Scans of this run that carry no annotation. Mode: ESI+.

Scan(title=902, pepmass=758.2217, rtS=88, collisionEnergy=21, ions=[(758.2210, 100), (299.0615, 26), (429.0886, 15), (359.0288, 15), (281.0509, 14), (355.0702, 13), (503.1074, 12), (415.0366, 9), (149.0447, 9), (221.0845, 6), (225.0427, 4), (239.0953, 4), (546.6116, 3), (490.6512, 3), (285.0089, 3), (167.0553, 3), (341.0172, 2), (165.8494, 2)])

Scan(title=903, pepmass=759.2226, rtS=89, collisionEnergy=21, ions=[(759.2220, 100), (299.0617, 20), (281.0514, 10), (359.0285, 10), (430.0893, 9), (300.0631, 8), (355.0701, 7), (149.0449, 7), (356.0714, 6), (360.0299, 6), (416.0374, 5), (429.0884, 5), (282.0529, 5), (342.0176, 5), (504.1084, 4), (546.6132, 4), (490.6501, 4), (503.1049, 3)])

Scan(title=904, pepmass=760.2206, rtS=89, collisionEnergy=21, ions=[(760.2200, 100), (299.0617, 20), (355.0699, 9), (548.6083, 8), (359.0275, 8), (149.0449, 7), (300.0610, 7), (505.1059, 7), (281.0521, 6), (415.0367, 6), (301.0589, 6), (431.0881, 6), (546.6155, 6), (221.0846, 6), (225.0428, 5), (343.0163, 4), (328.8274, 4), (200.9897, 4)])

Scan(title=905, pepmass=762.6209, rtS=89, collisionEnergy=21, ions=[(203.0854, 100), (548.6102, 72), (550.6080, 44), (546.6140, 28), (80.9477, 28), (604.5652, 25), (98.8810, 24), (279.1948, 22), (459.7875, 20)])

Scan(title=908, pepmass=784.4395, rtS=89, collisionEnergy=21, ions=[(784.4391, 100), (256.8215, 18), (434.6898, 16), (432.6945, 15), (374.7360, 15), (203.0851, 13), (372.7377, 8), (258.8181, 8), (550.6069, 8), (430.6967, 8), (254.8236, 7), (668.5221, 6), (314.7785, 6), (666.5256, 6), (490.6544, 5), (548.6128, 5), (82.9449, 4), (608.5657, 4)])

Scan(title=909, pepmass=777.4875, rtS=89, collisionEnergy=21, ions=[(724.4825, 100), (203.0849, 50), (722.4873, 40), (490.6519, 28), (256.8215, 28), (372.7399, 21), (430.6967, 20), (432.6937, 19), (374.7341, 16), (254.8246, 16), (488.6581, 15), (196.8659, 13), (183.8821, 13), (548.6095, 12), (546.6110, 11), (219.0320, 10), (274.2568, 9), (393.2920, 9)])

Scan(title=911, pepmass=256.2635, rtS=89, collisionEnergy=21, ions=[(256.2634, 100), (80.9478, 21), (194.0093, 8), (82.9448, 7), (198.8623, 7), (138.9062, 4), (140.9033, 4), (196.8651, 2), (50.0408, 1), (226.8987, 1)])

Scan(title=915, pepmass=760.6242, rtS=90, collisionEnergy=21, ions=[(203.0854, 100), (299.0616, 77), (301.0591, 54), (546.6121, 49), (548.6100, 45), (149.0450, 45), (355.0701, 34), (431.0877, 33), (221.0845, 32), (281.0509, 32), (359.0298, 29), (417.0347, 27), (505.1046, 27), (357.0704, 24), (342.0186, 23), (300.0613, 23), (415.0370, 22), (282.0502, 21)])

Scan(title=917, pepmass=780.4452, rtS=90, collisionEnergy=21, ions=[(780.4449, 100), (430.6962, 23), (254.8235, 17), (488.6554, 16), (256.8207, 16), (372.7384, 15), (432.6937, 13), (546.6143, 12), (490.6516, 11), (548.6100, 9), (664.5277, 9), (196.8653, 8), (428.6994, 8), (312.7831, 7), (314.7796, 7), (370.7422, 6), (374.7355, 5), (202.0664, 5)])

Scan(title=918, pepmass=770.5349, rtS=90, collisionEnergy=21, ions=[(664.5279, 100), (203.0850, 63), (430.6963, 37), (662.5276, 29), (546.6122, 23), (548.6102, 20), (432.6951, 14), (610.5660, 13), (80.9478, 13), (309.7426, 12), (87.9271, 11), (88.0333, 11)])

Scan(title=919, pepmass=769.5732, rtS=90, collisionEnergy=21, ions=[(608.5667, 100), (610.5643, 58), (606.5683, 32), (664.5305, 30), (548.6113, 26), (374.7364, 23), (747.2393, 23), (507.4503, 21), (710.7681, 21), (96.1266, 19), (183.9805, 19), (193.0709, 18), (90.8927, 17), (226.0499, 17)])

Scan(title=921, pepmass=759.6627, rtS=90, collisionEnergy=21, ions=[(299.0615, 100), (203.0856, 57), (359.0297, 55), (355.0697, 37), (504.1079, 36), (300.0623, 34), (239.0948, 30), (360.0287, 30), (225.0429, 29), (430.0893, 28), (356.0699, 27), (167.0557, 26), (415.0361, 26), (416.0373, 25), (202.0664, 22), (281.0507, 21), (429.0886, 20), (221.0845, 18)])

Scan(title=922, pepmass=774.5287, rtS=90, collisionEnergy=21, ions=[(666.5259, 100), (203.0853, 100), (668.5202, 87), (550.6087, 57), (432.6935, 50), (434.6917, 40), (664.5273, 29), (490.6515, 27), (525.3304, 27), (444.1750, 25), (610.5670, 24), (256.8203, 23), (90.8950, 22), (353.0167, 21), (237.7303, 21), (535.1182, 21)])

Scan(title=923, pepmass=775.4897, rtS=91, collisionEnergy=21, ions=[(722.4858, 100), (256.8208, 30), (254.8233, 23), (490.6538, 21), (430.6962, 20), (720.4866, 18), (488.6566, 18), (372.7383, 17), (606.5682, 14), (370.7415, 13), (775.4853, 9), (374.7394, 9), (352.7577, 8), (428.6981, 8), (486.6562, 8), (201.1325, 7), (455.1989, 7), (386.1834, 7)])

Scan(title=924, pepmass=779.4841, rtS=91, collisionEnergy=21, ions=[(726.4796, 100), (203.0861, 50), (724.4836, 37), (430.6963, 33), (256.8212, 30), (432.6936, 27), (254.8239, 24), (490.6533, 24), (372.7386, 23), (374.7365, 22), (488.6550, 19), (258.8182, 19), (548.6105, 16), (82.9450, 14), (198.8623, 13), (314.7789, 13), (608.5681, 11), (664.5280, 11)])

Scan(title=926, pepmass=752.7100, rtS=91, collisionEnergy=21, ions=[(80.9479, 100), (128.9457, 26), (138.9065, 25), (589.1019, 25), (417.1326, 25), (325.1460, 24)])

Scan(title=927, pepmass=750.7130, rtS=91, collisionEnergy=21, ions=[(203.0856, 100), (80.9479, 43), (133.9401, 19), (309.8084, 18), (205.8754, 16), (106.8789, 16)])

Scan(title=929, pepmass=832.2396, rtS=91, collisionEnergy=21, ions=[(832.2397, 100), (355.0699, 48), (203.0854, 34), (299.0616, 15), (221.0845, 12), (281.0517, 11), (415.0352, 9), (149.0452, 9), (239.0952, 7), (429.0860, 6), (516.2731, 5), (672.3320, 5), (567.1837, 5), (95.8681, 5), (212.0419, 4), (169.0689, 4), (150.9643, 4)])

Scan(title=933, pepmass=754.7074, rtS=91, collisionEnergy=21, ions=[(80.9479, 100), (198.8621, 37), (82.9451, 35), (108.0637, 30), (518.2855, 27), (691.1053, 26), (411.7748, 24), (243.2678, 23), (246.7303, 23)])

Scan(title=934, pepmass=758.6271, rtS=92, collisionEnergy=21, ions=[(299.0616, 100), (359.0284, 43), (281.0509, 40), (415.0367, 39), (429.0889, 36), (355.0707, 34), (203.0857, 32), (503.1065, 31), (341.0184, 27), (149.0449, 27), (221.0843, 20), (239.0947, 16), (225.0428, 14), (504.1068, 14), (282.0526, 12), (416.0377, 11), (356.0703, 11), (300.0629, 10)])

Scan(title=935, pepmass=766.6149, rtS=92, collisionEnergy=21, ions=[(606.5680, 100), (550.6069, 83), (608.5667, 73), (660.5294, 70), (548.6082, 66), (552.6044, 63), (488.6557, 60), (725.3088, 59), (591.7991, 59), (80.9478, 58), (90.0303, 58), (112.1260, 56)])

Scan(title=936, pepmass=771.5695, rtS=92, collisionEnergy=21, ions=[(666.5256, 100), (610.5622, 93), (718.4947, 83), (608.5660, 76), (612.5610, 62), (664.5296, 57), (567.4127, 50), (80.9478, 47), (254.8246, 45), (374.7355, 45), (533.9801, 42), (236.1343, 40), (682.2879, 39), (679.6937, 39), (281.0957, 38), (685.3630, 38), (178.9438, 37), (256.8197, 35)])

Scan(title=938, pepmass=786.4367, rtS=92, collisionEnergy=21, ions=[(786.4360, 100), (432.6929, 17), (256.8198, 17), (434.6899, 12), (552.6035, 12), (258.8185, 12), (490.6527, 11), (436.6883, 9), (550.6055, 9), (376.7324, 8), (374.7345, 7), (316.7760, 7), (548.6120, 5), (668.5184, 4), (254.8241, 4), (200.8592, 4), (92.9003, 4), (82.9450, 4)])

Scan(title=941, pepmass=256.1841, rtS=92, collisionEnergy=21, ions=[(256.1843, 100), (80.9479, 44), (82.9449, 15), (194.0093, 13), (198.8622, 10), (138.9066, 8), (140.9037, 7), (196.8650, 4), (78.0240, 2), (131.9101, 2), (141.8330, 1), (57.9163, 1)])

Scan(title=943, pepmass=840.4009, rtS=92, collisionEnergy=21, ions=[(782.4413, 100), (780.4462, 38), (430.6960, 29), (256.8204, 29), (432.6944, 22), (548.6111, 22), (490.6508, 20), (254.8235, 16), (370.7423, 13), (664.5181, 13), (258.8173, 12), (294.8838, 12), (286.3380, 10)])

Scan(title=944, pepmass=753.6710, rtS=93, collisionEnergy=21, ions=[(203.0859, 100), (80.9480, 60), (82.9448, 33), (198.8621, 19), (146.9358, 18), (275.2008, 17), (78.9551, 17), (293.9354, 16), (416.8719, 16), (461.8603, 15)])

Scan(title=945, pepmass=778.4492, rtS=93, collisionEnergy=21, ions=[(778.4474, 100), (254.8236, 27), (430.6947, 22), (428.6994, 17), (488.6548, 15), (546.6132, 15), (312.7822, 14), (372.7379, 13), (370.7411, 12), (196.8651, 12), (256.8208, 8), (662.5329, 7), (486.6598, 7), (314.7791, 6), (670.5132, 6), (604.5717, 5), (544.6190, 5), (82.9449, 5)])

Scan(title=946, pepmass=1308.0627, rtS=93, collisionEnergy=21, ions=[(1308.0631, 100), (782.4414, 53), (780.4445, 32), (784.4382, 30), (666.5221, 9), (778.4474, 9), (664.5273, 8), (958.3209, 7), (548.6083, 7), (786.4323, 6), (722.4888, 5), (668.5233, 4), (662.5280, 4), (202.0896, 4), (956.3185, 4), (604.5709, 3), (608.5644, 3), (783.3683, 3)])

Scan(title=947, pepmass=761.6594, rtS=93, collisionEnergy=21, ions=[(203.0858, 100), (544.6191, 22), (602.5740, 22), (172.1780, 21), (301.0567, 20), (343.0165, 18), (431.0872, 18), (501.2634, 18), (235.8682, 17), (613.6230, 17), (429.3096, 16), (267.0222, 16), (489.2260, 16), (520.0117, 15), (144.1277, 15), (613.1294, 14)])

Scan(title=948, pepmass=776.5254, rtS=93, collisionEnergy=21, ions=[(668.5228, 100), (428.7000, 69), (254.8242, 52), (544.6156, 44), (434.6896, 40), (432.6945, 37), (370.7404, 33), (724.4842, 32), (312.7827, 31), (670.5168, 30), (486.6584, 27), (647.5255, 23), (341.7125, 22), (521.4303, 21), (726.2366, 21), (330.8014, 20), (291.7444, 20), (358.0873, 19)])

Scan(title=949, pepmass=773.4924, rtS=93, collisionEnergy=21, ions=[(720.4900, 100), (254.8237, 48), (370.7413, 38), (486.6562, 24), (256.8206, 20), (490.6506, 15), (612.5582, 15), (166.1385, 14), (430.6975, 14), (602.6688, 13), (488.6564, 13), (231.7738, 12), (428.6983, 12), (82.0883, 12), (263.2926, 11), (372.7369, 11)])

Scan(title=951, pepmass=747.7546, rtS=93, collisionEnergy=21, ions=[(203.0851, 100), (338.1125, 19), (422.1394, 19), (413.8804, 19), (292.3119, 18), (724.4059, 18), (220.8904, 18), (440.9371, 18), (338.1407, 16)])

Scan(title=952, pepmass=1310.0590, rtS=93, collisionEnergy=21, ions=[(1310.0613, 100), (784.4393, 41), (782.4415, 39), (786.4357, 23), (666.5232, 13), (203.0856, 12), (780.4468, 11), (668.5215, 6), (958.3120, 6), (548.6108, 6), (960.3121, 5), (664.5255, 5), (606.5681, 4), (490.6548, 4), (550.6050, 4), (662.5318, 3), (788.4315, 3), (552.6051, 3)])

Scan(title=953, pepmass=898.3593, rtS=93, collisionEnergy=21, ions=[(782.4412, 100), (780.4442, 37), (432.6939, 29), (546.6150, 29), (490.6513, 23), (548.6110, 21), (256.8214, 19), (430.6947, 15), (488.6562, 14), (312.7790, 12), (316.8641, 12), (210.1548, 11)])

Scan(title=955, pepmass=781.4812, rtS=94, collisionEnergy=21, ions=[(256.8210, 100), (728.4800, 95), (258.8179, 73), (726.4805, 70), (490.6525, 55), (430.6963, 50), (432.6937, 49), (374.7353, 47), (254.8232, 41), (82.9450, 39), (196.8647, 38), (550.6077, 36), (372.7386, 32), (778.4472, 32), (376.7332, 32), (548.6115, 29), (488.6536, 28), (434.6897, 28)])

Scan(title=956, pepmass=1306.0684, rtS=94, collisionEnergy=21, ions=[(1306.0654, 100), (782.4406, 43), (780.4446, 38), (778.4469, 15), (203.0850, 12), (664.5291, 12), (784.4399, 12), (548.6099, 9), (662.5319, 6), (666.5239, 5), (550.6047, 4), (606.5691, 4), (604.5704, 4), (954.3205, 3), (956.3179, 3), (788.4332, 3), (430.6960, 3), (432.6931, 3)])

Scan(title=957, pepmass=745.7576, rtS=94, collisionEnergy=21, ions=[(741.9286, 100), (332.9945, 88), (633.9903, 85), (116.8485, 77), (129.9452, 76), (408.5025, 75), (609.1644, 73), (454.9426, 72), (341.7714, 69), (493.1352, 69)])

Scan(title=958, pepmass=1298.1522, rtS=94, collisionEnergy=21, ions=[(1192.1451, 100), (782.4437, 80), (784.4365, 57), (780.4456, 49), (1190.1475, 44), (1246.1127, 24), (786.4349, 22), (1188.1588, 19), (664.5283, 16), (158.1353, 16), (383.2677, 15), (387.0516, 13), (384.1825, 13)])

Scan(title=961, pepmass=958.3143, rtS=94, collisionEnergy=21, ions=[(782.4420, 100), (958.3112, 86), (784.4391, 66), (203.0854, 61), (432.6935, 34), (550.6086, 27), (490.6528, 27), (430.6970, 26), (780.4457, 24), (256.8205, 21), (488.6531, 19), (608.5657, 17), (548.6098, 17), (606.5701, 16), (372.7386, 16), (434.6898, 15), (664.5264, 15), (258.8175, 13)])

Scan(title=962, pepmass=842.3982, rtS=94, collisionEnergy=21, ions=[(784.4382, 100), (782.4436, 39), (432.6936, 22), (256.8207, 18), (430.6960, 12), (434.6910, 11), (194.0400, 10), (258.8184, 10), (240.0066, 9), (559.3591, 9), (209.1450, 9), (166.0210, 8)])

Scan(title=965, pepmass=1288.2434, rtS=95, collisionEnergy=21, ions=[(782.4424, 100), (784.4385, 57), (780.4451, 54), (958.3126, 40), (778.4488, 39), (1127.2350, 31), (1074.2362, 30), (786.4357, 29), (1129.2214, 25), (861.4842, 23), (419.2468, 21), (1106.8236, 21), (517.2828, 19), (222.2440, 19), (587.4585, 17)])

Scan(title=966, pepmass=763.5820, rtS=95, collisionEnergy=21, ions=[(604.5714, 100), (602.5735, 37), (488.6523, 31), (635.7301, 29), (605.7300, 27), (370.7433, 26), (486.6587, 26), (200.0230, 25), (217.8573, 24), (172.1930, 22)])

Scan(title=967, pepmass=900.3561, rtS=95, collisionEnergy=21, ions=[(784.4399, 100), (782.4439, 69), (548.6104, 23), (430.6958, 23), (432.6955, 19), (256.8208, 17), (490.6542, 17), (398.4074, 15), (434.6903, 15), (487.5420, 14), (730.1527, 13)])

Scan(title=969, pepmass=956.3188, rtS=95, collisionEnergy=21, ions=[(782.4417, 100), (780.4446, 48), (956.3174, 48), (432.6934, 25), (548.6089, 24), (488.6560, 19), (546.6138, 18), (490.6531, 18), (256.8214, 17), (778.4466, 16), (664.5306, 14), (606.5720, 13), (430.6964, 13), (511.5107, 12), (372.7412, 12), (200.8699, 11), (253.8648, 9), (196.8650, 9)])

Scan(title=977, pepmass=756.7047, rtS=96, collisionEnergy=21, ions=[(203.0856, 100), (80.9480, 29), (658.0146, 20), (734.5643, 18), (280.7180, 17), (529.4345, 17), (121.9265, 16)])

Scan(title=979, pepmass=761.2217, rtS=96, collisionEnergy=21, ions=[(761.2205, 100), (548.6099, 17), (184.0733, 15), (546.6158, 12), (299.0620, 11), (202.0897, 8), (593.0225, 7), (255.2175, 6), (669.5654, 6), (157.1701, 6), (491.2284, 6), (163.0941, 5), (108.8644, 5), (278.0624, 5), (120.1225, 5)])

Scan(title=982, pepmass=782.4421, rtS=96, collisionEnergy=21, ions=[(782.4420, 100), (432.6939, 23), (256.8207, 20), (430.6966, 19), (490.6527, 12), (254.8240, 12), (548.6116, 11), (374.7348, 11), (372.7380, 10), (314.7789, 9), (203.0850, 7), (198.8623, 7), (196.8652, 6), (550.6071, 6), (666.5223, 6), (258.8178, 6), (434.6903, 5), (608.5651, 5)])

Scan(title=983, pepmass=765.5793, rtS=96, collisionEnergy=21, ions=[(606.5679, 100), (203.0858, 74), (604.5728, 51), (488.6551, 32), (102.1276, 24), (490.6518, 19), (625.1287, 16), (510.5890, 15), (233.0228, 14), (430.6977, 13), (112.9824, 13), (139.0720, 13), (234.1644, 12), (526.8184, 12), (512.8812, 12), (568.7518, 12)])

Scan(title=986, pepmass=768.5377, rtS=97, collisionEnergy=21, ions=[(662.5317, 100), (430.6982, 31), (488.6551, 28), (149.9786, 20), (546.6183, 20), (181.9964, 18), (159.9913, 16)])

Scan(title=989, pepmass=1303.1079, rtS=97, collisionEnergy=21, ions=[(782.4432, 100), (1250.0967, 100), (780.4431, 75), (784.4388, 39), (778.4473, 37), (664.5239, 32), (1248.1174, 26), (786.4333, 22), (758.5320, 20), (889.3110, 19), (548.6097, 18), (1190.9440, 17), (142.0999, 16), (662.5261, 16), (279.8269, 15), (159.9678, 15), (434.9130, 15), (162.1375, 14)])

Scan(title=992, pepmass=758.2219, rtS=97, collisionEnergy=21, ions=[(758.2213, 100), (299.0615, 27), (359.0286, 18), (203.0851, 15), (281.0512, 13), (355.0703, 11), (429.0886, 11), (415.0358, 11), (149.0450, 11), (503.1096, 10), (341.0183, 7), (239.0960, 7), (221.0845, 6), (225.0427, 5), (490.6508, 5), (546.6169, 3), (344.9763, 3), (544.6196, 3)])

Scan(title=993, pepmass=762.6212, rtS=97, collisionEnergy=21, ions=[(548.6107, 100), (546.6129, 86), (550.6069, 72), (202.0897, 57), (604.5710, 56), (171.0134, 36), (337.8064, 35), (303.9143, 34), (189.8666, 33), (98.9990, 32)])

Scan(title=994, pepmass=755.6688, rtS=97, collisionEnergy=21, ions=[(202.0896, 100), (402.4898, 67), (242.1064, 65), (80.9478, 61), (82.9451, 58), (519.3207, 58), (712.4631, 58), (520.4017, 57)])

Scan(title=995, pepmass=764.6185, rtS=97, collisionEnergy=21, ions=[(203.0854, 100), (550.6093, 46), (606.5691, 31), (548.6102, 30), (102.1278, 27), (424.3009, 20), (690.4217, 19), (210.9749, 19), (566.1135, 17), (419.0692, 16), (182.8928, 16), (126.1444, 16)])

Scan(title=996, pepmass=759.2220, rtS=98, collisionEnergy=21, ions=[(759.2220, 100), (299.0610, 18), (281.0515, 14), (300.0632, 11), (149.0449, 9), (416.0385, 8), (355.0710, 8), (359.0286, 8), (504.1072, 8), (360.0272, 8), (415.0349, 7), (429.0884, 7), (221.0841, 6), (430.0876, 6), (342.0167, 5), (503.1082, 5), (546.6113, 5), (239.0958, 5)])

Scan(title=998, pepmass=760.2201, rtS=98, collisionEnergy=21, ions=[(760.2211, 100), (203.0856, 20), (548.6110, 12), (299.0618, 11), (546.6133, 10), (149.0448, 7), (281.0517, 6), (417.0338, 6), (301.0606, 5), (431.0883, 5), (361.0276, 5), (734.6627, 5), (360.0274, 4), (430.6971, 4), (239.0945, 4), (359.0289, 4), (221.0840, 4), (229.2118, 4)])

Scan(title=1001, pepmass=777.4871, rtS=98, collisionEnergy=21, ions=[(724.4821, 100), (203.0861, 51), (256.8210, 38), (722.4872, 32), (372.7383, 30), (490.6513, 28), (374.7360, 23), (254.8239, 21), (430.6957, 21), (258.8178, 21), (432.6922, 15), (608.5698, 15), (370.7403, 11), (719.5471, 11), (198.8630, 10), (88.8754, 9), (312.7813, 9), (155.9087, 9)])

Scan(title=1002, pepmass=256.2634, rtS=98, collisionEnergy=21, ions=[(256.2634, 100), (80.9478, 21), (198.8618, 9), (82.9449, 7), (194.0093, 6), (138.9065, 4), (140.9034, 4), (196.8655, 2), (140.8155, 1), (157.0796, 1), (71.9891, 1), (56.0324, 1)])

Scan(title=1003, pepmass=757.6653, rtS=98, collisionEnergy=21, ions=[(299.0613, 100), (355.0703, 53), (359.0293, 50), (281.0512, 42), (415.0377, 41), (503.1073, 41), (149.0450, 40), (429.0889, 39), (239.0950, 26), (341.0183, 22), (221.0848, 21), (225.0437, 16), (344.9763, 11), (490.6519, 11), (565.5003, 10), (535.9955, 10), (172.0061, 10), (360.4135, 9)])

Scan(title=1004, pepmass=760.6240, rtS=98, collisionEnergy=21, ions=[(299.0624, 100), (281.0515, 74), (546.6138, 73), (548.6089, 62), (301.0594, 51), (149.0452, 50), (505.1075, 47), (429.0893, 42), (184.0731, 39), (359.0283, 39), (430.6991, 38), (221.0847, 36), (357.0670, 35), (415.0374, 35), (361.0258, 34), (300.0623, 33), (239.0953, 27), (102.9933, 27)])

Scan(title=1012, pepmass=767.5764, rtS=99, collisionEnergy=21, ions=[(203.0850, 100), (608.5669, 88), (606.5684, 80), (490.6532, 50), (488.6540, 23), (372.7370, 20), (256.8212, 19), (492.6505, 16), (430.4715, 15), (100.1211, 15), (623.0626, 15), (617.8282, 14), (758.6264, 14), (236.8489, 14), (688.1808, 14), (141.8360, 13), (93.8613, 12)])

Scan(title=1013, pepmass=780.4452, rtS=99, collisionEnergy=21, ions=[(780.4453, 100), (430.6963, 27), (256.8209, 18), (254.8238, 15), (372.7383, 12), (488.6546, 11), (432.6938, 11), (548.6097, 10), (546.6127, 9), (490.6525, 8), (428.6992, 8), (314.7798, 7), (374.7347, 6), (196.8654, 6), (312.7826, 6), (664.5275, 5), (198.8623, 5), (606.5686, 5)])

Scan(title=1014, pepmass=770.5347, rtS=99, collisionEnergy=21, ions=[(664.5281, 100), (203.0850, 69), (662.5321, 40), (548.6099, 26), (430.6971, 25), (432.6934, 22), (546.6135, 20), (488.6553, 15), (486.6558, 12), (370.7397, 12), (606.5712, 12), (570.2362, 11), (314.7802, 11), (372.7408, 11), (305.7355, 11), (82.9741, 11), (257.0973, 11), (446.7934, 10)])

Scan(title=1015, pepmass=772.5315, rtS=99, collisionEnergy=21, ions=[(666.5261, 100), (664.5292, 62), (203.0851, 54), (548.6109, 30), (80.9479, 20), (432.6937, 19), (430.6943, 19), (606.5693, 17), (372.7379, 17), (490.6523, 16), (434.6908, 13), (256.8209, 12), (314.7789, 11), (580.9225, 11), (706.1251, 10), (113.0670, 10), (207.1077, 10), (591.6355, 9)])

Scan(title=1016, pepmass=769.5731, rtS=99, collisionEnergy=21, ions=[(608.5652, 100), (606.5689, 71), (256.8214, 60), (610.5617, 51), (202.0900, 41), (664.5328, 34), (104.9089, 28), (286.7449, 28), (80.9479, 26), (310.2669, 26), (113.0743, 25)])

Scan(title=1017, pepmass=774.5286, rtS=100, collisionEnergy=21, ions=[(666.5243, 100), (668.5223, 93), (432.6939, 56), (256.8210, 39), (552.6072, 28), (434.6897, 28), (550.6085, 27), (490.6504, 26), (722.4850, 24), (716.4654, 23), (676.0963, 21), (156.9232, 21), (488.6554, 20), (324.8828, 20), (698.8997, 20), (372.7366, 19), (422.2231, 19)])

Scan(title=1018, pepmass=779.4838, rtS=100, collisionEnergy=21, ions=[(726.4802, 100), (203.0858, 62), (724.4843, 53), (256.8213, 50), (254.8235, 43), (430.6962, 37), (490.6514, 34), (372.7377, 33), (488.6559, 28), (374.7351, 27), (548.6104, 27), (198.8625, 25), (258.8185, 24), (546.6129, 24), (432.6940, 23), (664.5280, 20), (314.7799, 19), (606.5743, 18)])

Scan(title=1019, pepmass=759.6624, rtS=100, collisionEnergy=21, ions=[(299.0617, 100), (281.0511, 66), (300.0618, 59), (359.0287, 54), (355.0708, 43), (149.0450, 42), (221.0845, 40), (415.0382, 40), (360.0280, 39), (504.1061, 36), (416.0370, 36), (503.1049, 28), (431.0867, 28), (429.0885, 28), (430.0890, 27), (282.0516, 27), (505.1064, 23), (225.0426, 23)])

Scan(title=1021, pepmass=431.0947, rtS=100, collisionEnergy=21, ions=[(431.0947, 100), (274.0989, 20), (80.9478, 6), (181.0648, 4), (273.0915, 4), (256.8206, 4), (196.8652, 3), (314.7802, 2), (198.8622, 2), (254.8232, 2), (98.9842, 2), (202.0898, 2), (257.0953, 1), (90.9559, 1), (312.7829, 1), (361.0282, 1), (85.1016, 1), (326.0417, 1)])

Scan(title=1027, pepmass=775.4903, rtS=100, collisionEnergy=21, ions=[(722.4872, 100), (203.0856, 54), (488.6540, 24), (254.8243, 21), (720.4909, 20), (256.8209, 20), (372.7394, 18), (374.7349, 15), (432.6934, 14), (430.6969, 14), (490.6532, 13), (486.6553, 11), (370.7436, 9), (703.0917, 9), (529.9364, 9), (617.1127, 9), (497.2394, 8), (546.6166, 8)])

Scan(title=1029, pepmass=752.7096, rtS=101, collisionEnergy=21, ions=[(80.9478, 100), (202.0897, 34), (82.9450, 31), (363.7115, 25), (144.1700, 21), (720.6730, 21), (516.6671, 21), (179.1242, 21), (131.8542, 20), (306.2668, 20), (159.1948, 20)])

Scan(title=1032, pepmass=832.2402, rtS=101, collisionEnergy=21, ions=[(832.2407, 100), (355.0698, 62), (299.0617, 18), (221.0845, 14), (281.0515, 12), (239.0944, 12), (149.0447, 10), (202.0896, 9), (348.7919, 7), (285.0085, 6), (131.1440, 6), (312.3037, 6)])

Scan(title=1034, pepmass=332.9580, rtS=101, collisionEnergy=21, ions=[(291.0019, 100), (276.9863, 57), (332.9581, 36), (203.0852, 14), (309.0121, 10), (260.9915, 6), (294.9971, 6), (290.9812, 5), (246.9754, 5), (272.9914, 4)])

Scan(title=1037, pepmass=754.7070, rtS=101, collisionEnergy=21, ions=[(80.9479, 100), (242.7692, 57), (145.0880, 54), (119.9052, 46), (90.1036, 41)])

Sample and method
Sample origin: Homo sapiens; human cytomegalovirus
Instrument: Thermo Orbitrap Exploris 240
Run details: treatment: HCMV infection with phosphonoacetic acid; material: cultured primary fibroblast cells; time: 72 hours post infection; strain: primary human foreskin fibroblasts (HFF); method: positive mode, reversed phase C18; dose: 100 ug/mL
Dataset: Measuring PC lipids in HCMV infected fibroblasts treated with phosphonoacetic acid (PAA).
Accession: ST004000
